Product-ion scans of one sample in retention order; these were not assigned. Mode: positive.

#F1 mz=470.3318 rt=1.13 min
[115.9536,98]
[129.1011,230]
[147.1131,193]
[151.1225,98]
[170.0241,128]
[188.0156,361]
[188.0355,135]
[191.2476,120]
[199.1804,292]
[206.0250,195]
[214.0138,128]
[226.1520,347]
[232.0316,243]
[244.1639,1000]
[245.1696,175]
[246.8629,100]
[270.1084,106]
[281.1366,105]
[313.9438,98]
[351.1418,96]
[392.6597,101]
[455.9893,135]

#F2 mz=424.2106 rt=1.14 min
[152.0381,42]
[170.0491,72]
[188.0587,47]
[198.0434,749]
[199.0467,69]
[216.0537,1000]
[217.0573,99]
[234.0645,261]
[311.1260,205]
[329.1337,45]

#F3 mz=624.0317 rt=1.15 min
[477.9877,63]
[540.0043,133]
[558.0139,45]
[622.0286,1000]

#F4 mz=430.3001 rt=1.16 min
[114.0904,105]
[129.1009,128]
[147.1108,156]
[202.0370,96]
[202.9890,94]
[203.9868,594]
[204.9877,117]
[220.0005,96]
[221.9968,1000]
[222.9990,194]
[223.9953,293]
[240.0091,266]
[281.0913,93]
[299.1045,207]
[301.1030,94]
[317.0706,956]
[317.2148,113]
[318.0722,287]
[319.0683,280]
[336.0863,127]
[337.0863,97]
[430.3031,160]

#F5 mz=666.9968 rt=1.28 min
[173.0875,44]
[223.0012,45]
[292.9430,50]
[335.2422,45]
[363.9998,45]
[403.8337,47]
[438.1386,57]
[451.1951,46]
[465.4161,45]
[477.9919,98]
[478.5351,45]
[511.1275,55]
[540.0089,85]
[541.9995,48]
[558.0234,120]
[582.0172,79]
[602.0170,62]
[622.0242,1000]
[622.1182,50]
[622.9686,45]
[623.0308,113]
[637.9966,51]

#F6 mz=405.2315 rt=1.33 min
[74.9635,94]
[112.0906,84]
[141.0619,84]
[143.1156,121]
[152.0549,122]
[159.1133,93]
[173.1273,1000]
[174.1333,149]
[175.1163,93]
[178.0468,85]
[190.0517,128]
[193.1167,93]
[197.1300,120]
[201.1224,482]
[227.1732,96]
[228.0970,99]
[278.1084,98]
[279.2034,85]
[324.7958,101]
[341.1824,89]
[377.0235,90]
[394.9592,90]

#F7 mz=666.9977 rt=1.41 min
[254.9280,67]
[305.0851,77]
[358.2246,81]
[382.2601,70]
[383.1315,65]
[475.9855,72]
[477.9831,99]
[489.9958,67]
[491.9073,80]
[519.9901,77]
[521.0106,67]
[533.2522,91]
[540.0012,273]
[544.0195,77]
[558.0031,73]
[582.0109,67]
[583.0847,74]
[602.0176,105]
[622.0245,1000]
[623.0264,242]
[624.0427,70]
[665.3513,71]

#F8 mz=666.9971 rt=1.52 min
[135.0275,56]
[136.0634,144]
[187.7779,80]
[230.0376,55]
[246.0472,56]
[247.0241,62]
[274.8827,53]
[290.9224,66]
[344.0931,59]
[394.0396,61]
[438.2637,61]
[440.1884,63]
[461.1508,60]
[499.3416,57]
[505.0478,53]
[543.0231,55]
[602.0139,88]
[617.9979,57]
[622.0278,1000]
[622.0943,74]
[623.0303,167]
[666.9944,68]

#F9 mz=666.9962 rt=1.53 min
[97.0328,86]
[109.0994,71]
[135.0830,55]
[137.0632,53]
[139.9687,60]
[284.9558,62]
[307.1012,58]
[316.0822,54]
[331.9677,54]
[370.7819,58]
[373.9505,55]
[393.9684,104]
[402.1102,66]
[415.9308,56]
[499.4216,56]
[525.0766,57]
[539.8964,59]
[582.0919,65]
[602.0139,130]
[603.0916,62]
[622.0245,1000]
[623.0269,182]

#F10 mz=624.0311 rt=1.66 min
[477.9875,52]
[540.0045,119]
[558.0146,41]
[622.0284,1000]

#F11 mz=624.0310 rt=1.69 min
[477.9877,49]
[540.0046,128]
[622.0289,1000]

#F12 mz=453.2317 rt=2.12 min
[126.1292,138]
[131.0791,109]
[136.0752,519]
[145.0465,118]
[147.1126,109]
[152.0598,109]
[187.1435,1000]
[215.0383,142]
[215.1394,396]
[228.8812,113]
[239.1027,254]
[249.1618,116]
[252.1615,126]
[255.0643,119]
[257.7603,123]
[287.1543,113]
[290.1024,118]
[295.1877,188]
[299.0989,135]
[304.0732,113]
[307.1311,114]
[436.1770,131]

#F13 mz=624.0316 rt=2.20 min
[477.9872,55]
[540.0043,131]
[622.0286,1000]

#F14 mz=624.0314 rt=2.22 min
[477.9880,54]
[540.0044,122]
[558.0153,40]
[622.0283,1000]

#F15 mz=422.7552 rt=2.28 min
[104.0526,430]
[112.0874,238]
[129.1024,461]
[130.0851,342]
[140.0821,256]
[147.1127,336]
[157.1080,245]
[169.1321,313]
[175.1199,278]
[187.1435,406]
[197.1292,352]
[201.1223,275]
[211.1554,880]
[226.1557,295]
[239.1502,413]
[244.1648,1000]
[312.2045,242]
[313.1936,281]
[322.1840,358]
[329.2304,422]
[357.2229,526]
[358.2279,288]

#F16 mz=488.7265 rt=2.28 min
[110.0708,258]
[120.0793,1000]
[127.0865,126]
[129.0646,160]
[129.1041,130]
[166.0602,155]
[171.1120,135]
[173.1263,171]
[175.1189,152]
[177.1030,125]
[181.0593,128]
[181.0972,148]
[190.0591,139]
[205.0952,146]
[209.1005,148]
[218.1501,133]
[226.0858,123]
[239.1247,131]
[255.1424,190]
[288.0813,204]
[343.2065,268]
[458.2370,130]

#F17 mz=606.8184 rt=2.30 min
[110.0675,66]
[112.0824,44]
[129.0974,539]
[141.1002,42]
[143.1111,43]
[187.1010,1000]
[188.1058,163]
[212.1342,52]
[227.1057,101]
[230.0666,43]
[230.1422,164]
[244.1221,44]
[255.1012,45]
[272.1216,82]
[315.1917,67]
[358.1741,44]
[369.1420,65]
[386.1654,146]
[471.2531,72]
[482.2214,48]
[499.2492,115]
[606.8203,177]

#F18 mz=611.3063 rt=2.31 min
[102.0503,161]
[129.0979,1000]
[130.0823,250]
[136.0720,336]
[147.1091,319]
[155.1111,251]
[157.1265,168]
[172.1361,179]
[185.1222,189]
[187.0982,189]
[193.0894,177]
[200.1313,241]
[243.1741,176]
[258.1337,402]
[276.1472,204]
[295.2050,173]
[336.1086,166]
[375.2120,280]
[384.2467,212]
[393.1281,267]
[464.1614,249]
[611.3087,336]

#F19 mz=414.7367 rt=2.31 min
[110.0663,229]
[129.0979,537]
[136.0713,1000]
[143.1117,176]
[147.1076,197]
[155.1121,354]
[157.1267,185]
[167.1144,155]
[183.1072,161]
[185.1223,218]
[187.1010,640]
[193.0909,396]
[215.0954,189]
[215.1320,288]
[221.0827,173]
[256.1600,207]
[258.1346,272]
[271.1690,190]
[276.1460,305]
[279.0842,161]
[336.1063,292]
[384.2477,161]

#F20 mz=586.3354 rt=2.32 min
[110.0677,235]
[120.0762,208]
[129.0977,1000]
[136.0711,245]
[143.1115,164]
[157.1284,244]
[171.1031,244]
[173.1227,205]
[185.0844,237]
[186.0834,196]
[189.0736,199]
[202.0828,171]
[215.1289,293]
[225.1636,271]
[226.0803,189]
[242.1473,186]
[244.1576,295]
[250.1099,171]
[287.1293,271]
[484.2639,284]
[512.7131,192]
[557.9948,199]

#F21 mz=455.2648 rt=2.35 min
[110.0631,316]
[129.0932,742]
[136.0663,1000]
[137.0694,270]
[143.0688,233]
[155.0710,414]
[156.0656,241]
[157.1213,491]
[159.0650,241]
[169.0858,253]
[173.0779,294]
[173.1187,261]
[175.1073,413]
[181.0841,234]
[183.1365,295]
[185.0775,233]
[185.1132,278]
[186.1120,228]
[209.0867,277]
[215.1242,444]
[240.1204,450]
[243.1195,411]

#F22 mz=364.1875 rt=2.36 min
[120.0689,168]
[127.0750,344]
[129.0903,430]
[130.0743,233]
[141.0877,100]
[147.0988,301]
[155.0668,1000]
[156.0677,132]
[159.0611,264]
[175.1033,119]
[187.0543,323]
[187.0943,107]
[201.1053,142]
[215.1187,139]
[218.1277,314]
[240.1169,106]
[253.0887,95]
[256.1036,210]
[284.0977,480]
[300.1252,202]
[331.2020,145]
[355.1280,100]

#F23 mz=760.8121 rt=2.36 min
[102.0452,106]
[141.0888,107]
[169.0813,385]
[213.0668,187]
[240.1116,400]
[241.0593,182]
[259.0681,137]
[298.1117,97]
[311.1427,116]
[324.0883,102]
[337.1560,94]
[342.0977,1000]
[343.0998,150]
[360.1064,274]
[408.1871,101]
[413.1278,654]
[414.1300,114]
[431.1364,252]
[444.2039,270]
[541.2463,166]
[545.7483,144]
[612.2777,209]

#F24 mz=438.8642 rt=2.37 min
[110.0604,1000]
[120.0700,453]
[129.0901,732]
[130.0765,329]
[136.0626,642]
[147.0986,597]
[155.0648,366]
[155.1026,270]
[157.0932,303]
[157.1183,543]
[159.0940,307]
[173.1123,413]
[185.0735,293]
[195.0710,303]
[195.0945,337]
[201.1059,474]
[209.0833,307]
[228.1126,264]
[244.1077,262]
[244.1436,305]
[261.1301,307]
[369.1181,343]

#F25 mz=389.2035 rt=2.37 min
[110.0611,63]
[112.0751,88]
[120.0700,89]
[129.0537,77]
[129.0892,115]
[130.0723,69]
[136.0635,81]
[143.1041,1000]
[144.1091,114]
[147.0982,142]
[157.1192,158]
[171.0963,487]
[171.1325,155]
[172.0970,69]
[185.1100,76]
[195.0580,76]
[212.0842,81]
[217.1333,269]
[218.1381,69]
[244.1411,72]
[256.1417,121]
[260.1746,75]

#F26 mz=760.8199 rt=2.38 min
[141.0896,186]
[169.0827,503]
[195.0597,140]
[213.0698,258]
[240.1142,494]
[241.0616,254]
[259.0706,182]
[324.0916,114]
[337.1596,125]
[342.1009,1000]
[343.1035,208]
[360.1093,301]
[408.1893,213]
[413.1309,573]
[414.1348,157]
[426.1985,139]
[431.1394,259]
[444.2083,442]
[541.2509,117]
[546.2529,120]
[612.2833,282]
[613.2817,109]

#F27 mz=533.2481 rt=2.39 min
[129.0904,129]
[145.0477,176]
[173.1139,1000]
[187.0926,165]
[201.1065,471]
[202.1093,122]
[203.1216,134]
[213.1047,195]
[216.1158,115]
[226.0994,188]
[244.1076,493]
[264.1115,109]
[268.1065,91]
[290.1468,142]
[309.1272,104]
[312.1673,130]
[313.1245,479]
[314.1268,102]
[327.1396,156]
[331.1331,350]
[398.2091,134]
[426.1996,163]

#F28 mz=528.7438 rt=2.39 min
[110.0615,123]
[129.0911,1000]
[136.0644,147]
[143.0331,143]
[143.1057,132]
[168.0629,140]
[169.0803,134]
[171.0981,137]
[173.1138,171]
[175.1011,127]
[185.0381,242]
[186.1075,137]
[187.0914,678]
[202.0642,279]
[212.0486,142]
[213.0314,223]
[226.1006,137]
[230.0574,772]
[230.1314,317]
[244.1081,134]
[298.1176,158]
[299.1512,137]

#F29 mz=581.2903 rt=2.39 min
[110.0621,708]
[129.0921,734]
[130.0399,211]
[136.0636,214]
[146.0518,221]
[158.0792,199]
[173.0762,197]
[178.1189,209]
[185.1490,195]
[189.0750,195]
[196.1290,200]
[197.1127,246]
[223.1366,1000]
[228.1132,206]
[230.0966,210]
[242.1297,259]
[251.1290,763]
[252.1288,391]
[361.1674,532]
[379.1751,363]
[492.2457,204]
[581.2897,376]

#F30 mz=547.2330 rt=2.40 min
[115.0768,66]
[129.0911,109]
[130.0754,63]
[136.0644,346]
[147.1004,105]
[155.0688,67]
[157.1202,1000]
[185.1131,637]
[186.1149,66]
[187.0916,86]
[193.0794,93]
[256.1447,159]
[258.1230,136]
[272.1364,126]
[276.1331,101]
[278.0917,87]
[279.0749,93]
[321.1270,74]
[336.0907,94]
[375.1927,67]
[393.1079,163]
[464.1380,71]

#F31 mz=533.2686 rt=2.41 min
[145.0541,215]
[169.0897,118]
[173.1209,1000]
[174.1234,140]
[187.0992,222]
[201.1143,599]
[203.1291,165]
[213.1122,175]
[216.1242,162]
[226.1077,211]
[244.1175,570]
[264.1217,118]
[268.1176,103]
[290.1571,201]
[312.1763,157]
[313.1362,579]
[327.1510,150]
[331.1458,340]
[398.2209,116]
[416.2320,164]
[426.2152,136]
[444.2237,99]

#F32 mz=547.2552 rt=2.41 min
[102.0484,102]
[129.0952,256]
[136.0689,432]
[147.1048,100]
[157.1261,1000]
[169.0874,132]
[185.1197,624]
[186.1244,127]
[187.0993,107]
[193.0876,161]
[221.0794,96]
[229.1111,113]
[240.1224,115]
[256.1542,169]
[257.1559,149]
[272.1495,135]
[276.1452,143]
[278.1021,120]
[279.0838,124]
[336.1035,123]
[393.1222,244]
[490.2282,125]

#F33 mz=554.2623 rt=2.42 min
[115.0807,86]
[129.0955,104]
[136.0691,266]
[143.0745,203]
[147.1052,73]
[157.1263,1000]
[158.1289,89]
[185.1195,847]
[186.1223,100]
[187.0992,96]
[193.0882,157]
[214.1084,88]
[221.0815,107]
[256.1536,272]
[258.1331,168]
[276.1425,185]
[279.0844,124]
[327.1876,79]
[336.1031,229]
[375.2054,121]
[407.1368,192]
[490.2262,102]

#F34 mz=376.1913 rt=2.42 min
[110.0663,668]
[120.0745,255]
[129.0957,1000]
[130.0825,286]
[130.1004,193]
[136.0688,324]
[139.0751,211]
[141.0959,239]
[143.1131,341]
[173.1192,250]
[175.1090,275]
[178.1256,189]
[185.1560,335]
[186.1162,423]
[193.0993,208]
[200.1297,195]
[201.1133,241]
[209.0913,329]
[215.1320,258]
[223.1422,189]
[243.0755,267]
[255.1311,223]

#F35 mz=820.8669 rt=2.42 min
[130.0408,184]
[169.0878,335]
[213.0753,211]
[240.1228,204]
[241.0705,284]
[244.1169,302]
[259.0824,166]
[269.1138,167]
[298.1312,228]
[316.1290,167]
[326.1595,165]
[332.1337,189]
[342.1125,1000]
[343.1216,255]
[360.1244,320]
[413.1498,623]
[431.1526,199]
[472.2548,241]
[543.2917,187]
[606.2961,303]
[640.3388,181]
[741.3669,203]

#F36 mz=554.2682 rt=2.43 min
[115.0829,104]
[129.0973,178]
[136.0707,368]
[143.0767,213]
[147.1070,98]
[157.1277,1000]
[158.1305,106]
[185.1223,761]
[186.1246,80]
[187.0997,126]
[193.0900,208]
[201.1156,78]
[214.1082,102]
[221.0845,149]
[256.1555,309]
[258.1358,193]
[271.1283,77]
[276.1465,119]
[279.0872,160]
[336.1077,275]
[375.2111,80]
[407.1409,198]

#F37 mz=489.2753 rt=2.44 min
[110.0676,329]
[120.0765,143]
[127.0822,131]
[129.0977,481]
[136.0713,94]
[155.0761,416]
[156.0709,1000]
[187.0639,160]
[199.1730,380]
[200.1341,159]
[201.1174,119]
[226.1100,104]
[231.1148,103]
[243.1254,125]
[256.1184,129]
[284.1144,621]
[284.1592,152]
[300.1454,93]
[376.1950,334]
[397.1925,86]
[468.2294,140]
[468.2762,97]

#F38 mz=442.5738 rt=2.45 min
[129.0979,1000]
[141.0968,238]
[143.1105,262]
[158.0869,217]
[167.0379,177]
[168.0714,170]
[169.0913,428]
[175.1131,471]
[183.1067,221]
[185.0484,586]
[186.0798,203]
[195.0321,281]
[201.1159,170]
[213.0422,177]
[230.0706,233]
[230.1410,220]
[238.1093,177]
[271.1665,272]
[280.1192,212]
[298.1273,248]
[359.2259,233]
[439.2517,232]

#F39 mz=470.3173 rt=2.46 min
[101.0668,352]
[110.0672,601]
[112.0804,309]
[120.0749,414]
[129.0983,895]
[136.0706,1000]
[141.0962,316]
[147.1064,463]
[159.1082,423]
[166.0825,339]
[173.0845,361]
[173.1209,388]
[177.1114,315]
[183.1428,597]
[186.1221,378]
[187.1006,303]
[187.1379,341]
[197.1220,285]
[211.1361,435]
[215.1272,305]
[226.1465,346]
[239.1182,375]

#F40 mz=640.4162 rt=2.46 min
[129.0978,69]
[143.1128,155]
[147.1077,135]
[171.1069,574]
[172.1101,41]
[226.1468,147]
[239.1668,79]
[244.1569,1000]
[245.1600,129]
[284.1870,664]
[285.1900,109]
[357.2362,130]
[397.2658,64]
[640.4159,614]

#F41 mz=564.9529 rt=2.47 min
[110.0670,1000]
[120.0751,135]
[129.0977,562]
[130.0811,204]
[147.1078,179]
[157.0928,118]
[178.1270,331]
[183.1046,147]
[185.1220,149]
[197.1221,134]
[209.0858,192]
[223.1465,756]
[224.1497,150]
[226.1105,221]
[231.0885,195]
[242.1396,201]
[244.1224,121]
[247.1033,119]
[251.1409,498]
[252.1447,128]
[261.1457,200]
[361.1858,159]

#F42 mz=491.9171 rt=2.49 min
[102.0520,178]
[129.0982,734]
[130.0819,162]
[147.1082,260]
[157.0561,197]
[186.1177,144]
[189.0808,249]
[197.1211,142]
[217.0756,217]
[226.1465,161]
[243.1257,224]
[244.1580,1000]
[245.1610,140]
[272.0793,219]
[283.1306,295]
[290.0900,204]
[301.1405,229]
[344.1815,230]
[357.2379,177]
[370.1609,167]
[396.2108,179]
[414.2209,273]

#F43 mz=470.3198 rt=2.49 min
[110.0674,346]
[120.0782,780]
[129.0979,1000]
[136.0697,321]
[141.0992,253]
[143.1143,298]
[155.0766,334]
[155.1127,288]
[157.1293,338]
[158.0844,303]
[172.0679,236]
[175.1113,344]
[183.1384,223]
[186.1194,255]
[201.1160,293]
[211.1039,231]
[211.1433,228]
[215.1332,243]
[243.1263,225]
[244.1187,233]
[244.1576,275]
[247.0985,240]

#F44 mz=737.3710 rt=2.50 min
[129.0974,1000]
[147.1078,193]
[186.1182,178]
[213.1531,141]
[226.1471,141]
[244.1580,954]
[245.1636,112]
[283.1318,327]
[284.1313,113]
[301.1407,349]
[357.2398,137]
[386.2287,135]
[396.2133,210]
[400.2059,92]
[414.2216,552]
[415.2232,197]
[456.3053,124]
[485.2910,91]
[506.1565,98]
[513.2849,255]
[605.2196,99]
[737.3690,339]

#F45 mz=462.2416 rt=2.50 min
[110.0684,155]
[117.0626,110]
[120.0772,187]
[129.0986,311]
[132.0979,397]
[136.0710,111]
[145.0557,362]
[157.0923,103]
[159.1075,179]
[173.1228,516]
[187.1032,460]
[199.0995,174]
[201.1173,211]
[216.1265,166]
[219.0728,176]
[219.1265,1000]
[226.1121,152]
[244.1210,598]
[244.1579,178]
[247.0683,217]
[313.1391,167]
[331.1517,138]

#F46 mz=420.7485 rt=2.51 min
[127.0821,150]
[129.0972,153]
[130.0815,126]
[147.1074,220]
[155.0762,755]
[156.0787,54]
[159.0703,84]
[187.0647,146]
[197.1210,48]
[199.1732,455]
[215.1312,77]
[218.1421,239]
[243.1252,51]
[256.1199,187]
[284.1144,1000]
[285.1168,118]
[300.1446,140]
[307.6681,143]
[331.2216,102]
[355.1495,44]
[369.1997,110]
[397.1936,174]

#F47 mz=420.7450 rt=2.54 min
[127.0809,184]
[129.0961,202]
[130.0803,151]
[147.1057,241]
[155.0745,913]
[156.0768,82]
[159.0688,99]
[187.0628,187]
[197.1196,67]
[199.1717,475]
[215.1297,66]
[218.1399,305]
[227.1653,58]
[256.1180,178]
[272.1478,61]
[284.1116,1000]
[285.1136,145]
[300.1420,140]
[307.6654,128]
[331.2188,112]
[369.1964,137]
[397.1891,191]

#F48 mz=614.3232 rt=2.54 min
[110.0661,480]
[120.0756,564]
[129.0958,829]
[130.0448,612]
[136.0699,354]
[141.0639,354]
[147.0672,501]
[159.0689,351]
[185.0452,375]
[185.0831,633]
[185.1554,678]
[187.0983,536]
[199.0967,406]
[201.1122,398]
[213.1470,522]
[215.1272,383]
[228.1298,602]
[230.1003,1000]
[240.1288,430]
[243.1208,317]
[298.1235,406]
[500.2608,330]

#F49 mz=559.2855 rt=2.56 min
[101.0674,168]
[129.0966,82]
[136.0699,57]
[141.0955,44]
[156.0953,99]
[173.1209,82]
[183.1057,56]
[196.1367,95]
[197.1196,127]
[201.1158,1000]
[202.1187,135]
[214.1458,110]
[224.1303,51]
[225.1135,64]
[229.1093,325]
[242.1401,97]
[246.1337,113]
[247.1013,43]
[270.1324,48]
[313.1737,137]
[357.1624,223]
[358.1622,61]

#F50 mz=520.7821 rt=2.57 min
[105.0636,243]
[110.0666,278]
[127.0817,1000]
[129.0970,448]
[130.0789,197]
[136.0692,236]
[147.1068,209]
[155.0746,999]
[159.0732,196]
[169.1263,613]
[187.0999,227]
[197.1204,444]
[217.0723,366]
[223.1463,197]
[237.1242,216]
[242.1394,226]
[243.1242,194]
[248.1503,396]
[284.1479,285]
[330.1518,467]
[413.1860,420]
[498.2726,226]

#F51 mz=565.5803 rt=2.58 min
[102.0505,236]
[110.0680,173]
[120.0762,256]
[129.0973,1000]
[130.0810,229]
[136.0698,163]
[147.1064,247]
[155.0764,166]
[186.1164,210]
[197.1178,286]
[204.1276,136]
[213.0790,436]
[213.1501,179]
[215.1297,431]
[219.0721,176]
[226.1093,411]
[240.1250,353]
[243.1230,157]
[244.1222,215]
[262.1281,257]
[344.1147,219]
[409.1921,252]

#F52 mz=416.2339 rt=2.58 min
[98.0576,149]
[116.0657,542]
[129.0962,314]
[143.0757,193]
[158.0867,180]
[159.1057,1000]
[161.0850,340]
[171.0696,329]
[175.1116,759]
[187.1001,273]
[189.0775,198]
[197.1200,175]
[199.1718,549]
[203.0953,196]
[213.0768,190]
[215.1290,487]
[227.1660,138]
[231.0867,222]
[243.1237,298]
[271.1665,288]
[288.1910,346]
[401.2703,374]

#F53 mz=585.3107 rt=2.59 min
[129.0978,654]
[141.0970,85]
[143.0398,180]
[143.1122,85]
[169.0905,243]
[185.0492,275]
[186.0807,92]
[195.0337,99]
[202.0753,287]
[203.1331,90]
[212.0585,106]
[212.1318,103]
[213.0445,221]
[230.0699,1000]
[230.1420,385]
[231.0705,97]
[242.1414,86]
[298.1299,137]
[299.1608,139]
[300.1811,308]
[343.1501,125]
[428.2711,142]

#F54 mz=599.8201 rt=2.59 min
[120.0763,284]
[127.0821,609]
[129.0975,242]
[141.0616,215]
[147.1073,306]
[155.0764,670]
[169.1277,419]
[197.1214,246]
[198.0807,419]
[217.0752,272]
[240.0895,198]
[248.1525,751]
[284.1503,222]
[330.1548,325]
[361.2322,197]
[413.1877,534]
[441.2552,203]
[443.7502,253]
[492.2760,1000]
[492.7784,481]
[493.2803,198]
[526.2687,404]

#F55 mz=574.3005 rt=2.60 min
[129.0988,113]
[144.0721,160]
[172.0655,1000]
[173.1218,396]
[185.1590,125]
[201.1166,385]
[215.1316,473]
[216.1337,117]
[226.1109,198]
[240.1255,260]
[243.1253,443]
[257.1501,156]
[258.1368,126]
[268.1198,199]
[285.1464,664]
[286.1470,114]
[337.1390,191]
[342.1898,122]
[354.1653,391]
[355.1539,147]
[372.1744,245]
[422.2264,134]

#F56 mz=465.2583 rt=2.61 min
[101.0676,192]
[120.0764,217]
[129.0616,164]
[129.0980,156]
[140.0647,209]
[143.1117,182]
[145.0944,228]
[170.1113,195]
[173.0858,169]
[175.1125,271]
[197.1216,1000]
[215.1319,917]
[216.1326,186]
[225.1142,177]
[239.1435,239]
[271.1672,379]
[274.1773,185]
[288.1938,219]
[345.2138,156]
[387.2569,187]
[446.2551,243]
[458.2921,354]

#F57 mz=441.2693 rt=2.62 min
[129.0943,126]
[130.0791,105]
[131.1097,161]
[143.1093,220]
[147.1039,265]
[155.0722,151]
[171.1025,382]
[172.0987,160]
[182.0817,113]
[200.0914,268]
[208.0847,105]
[225.1097,87]
[226.1410,131]
[242.1360,221]
[244.1513,1000]
[245.1540,111]
[281.1437,135]
[284.1802,251]
[299.1540,278]
[313.1679,127]
[357.2278,112]
[412.2301,91]

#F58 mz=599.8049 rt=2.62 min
[120.0733,817]
[127.0795,1000]
[129.0931,814]
[131.0732,324]
[147.1036,476]
[155.0721,646]
[169.1223,648]
[197.1177,540]
[198.0768,472]
[215.1251,326]
[217.0690,443]
[233.1360,503]
[242.0979,384]
[248.1458,847]
[284.1426,457]
[330.1456,382]
[413.1804,783]
[418.1921,333]
[441.2220,432]
[492.2633,567]
[492.7642,516]
[526.2568,619]

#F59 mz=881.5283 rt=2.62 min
[242.1346,189]
[244.1509,247]
[284.1798,100]
[299.1537,71]
[313.1679,277]
[355.2114,64]
[357.2272,107]
[384.2365,73]
[395.2068,59]
[397.2561,96]
[412.2302,334]
[413.2330,94]
[426.2441,128]
[470.3058,79]
[497.3156,109]
[525.3084,305]
[526.3102,92]
[539.3237,74]
[610.3898,68]
[638.3845,214]
[639.3852,64]
[881.5286,1000]

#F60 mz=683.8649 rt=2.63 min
[120.0736,130]
[129.0947,275]
[136.0665,247]
[143.1100,169]
[159.0695,145]
[187.1281,176]
[200.0889,122]
[201.1119,184]
[212.0906,114]
[213.0736,258]
[215.1260,127]
[217.0679,113]
[226.1058,123]
[230.1003,1000]
[231.1018,232]
[244.1153,154]
[279.1138,199]
[297.1369,127]
[327.1856,126]
[342.2152,131]
[344.1410,143]
[381.1673,116]

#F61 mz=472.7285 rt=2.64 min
[101.0619,247]
[120.0702,279]
[131.1062,145]
[143.1054,283]
[158.0788,216]
[169.1187,753]
[171.0977,165]
[175.1034,324]
[197.1110,336]
[215.0951,236]
[217.1144,154]
[230.1082,190]
[231.0932,331]
[232.1198,269]
[242.1290,302]
[245.1076,131]
[248.1170,210]
[314.1546,124]
[331.1804,180]
[411.1996,221]
[428.2239,1000]
[429.2260,214]

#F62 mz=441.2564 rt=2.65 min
[129.0905,181]
[130.0747,153]
[131.1061,141]
[143.1059,200]
[147.1007,265]
[155.0675,227]
[156.0643,128]
[166.0708,123]
[171.0972,387]
[172.0953,171]
[182.0757,170]
[200.0869,312]
[208.0778,120]
[225.1029,154]
[226.1345,154]
[242.1284,189]
[244.1438,1000]
[245.1472,135]
[281.1389,134]
[282.1197,119]
[284.1722,245]
[299.1442,284]

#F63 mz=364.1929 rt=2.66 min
[102.0458,124]
[110.0625,513]
[120.0701,143]
[127.0740,235]
[129.0902,395]
[130.0946,79]
[155.0680,380]
[156.0629,1000]
[159.0624,163]
[173.1116,193]
[176.1052,90]
[187.0549,118]
[199.1621,217]
[200.1221,132]
[215.1192,145]
[231.1008,232]
[232.1066,86]
[249.1117,100]
[251.1048,157]
[256.1072,170]
[284.0981,266]
[300.1346,106]

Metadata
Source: Homo sapiens
Mass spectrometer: maXis
Material: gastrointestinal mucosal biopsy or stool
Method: organic extract, maXis
Title: Human dataset
Keywords: Human, Gastrointestinal tract
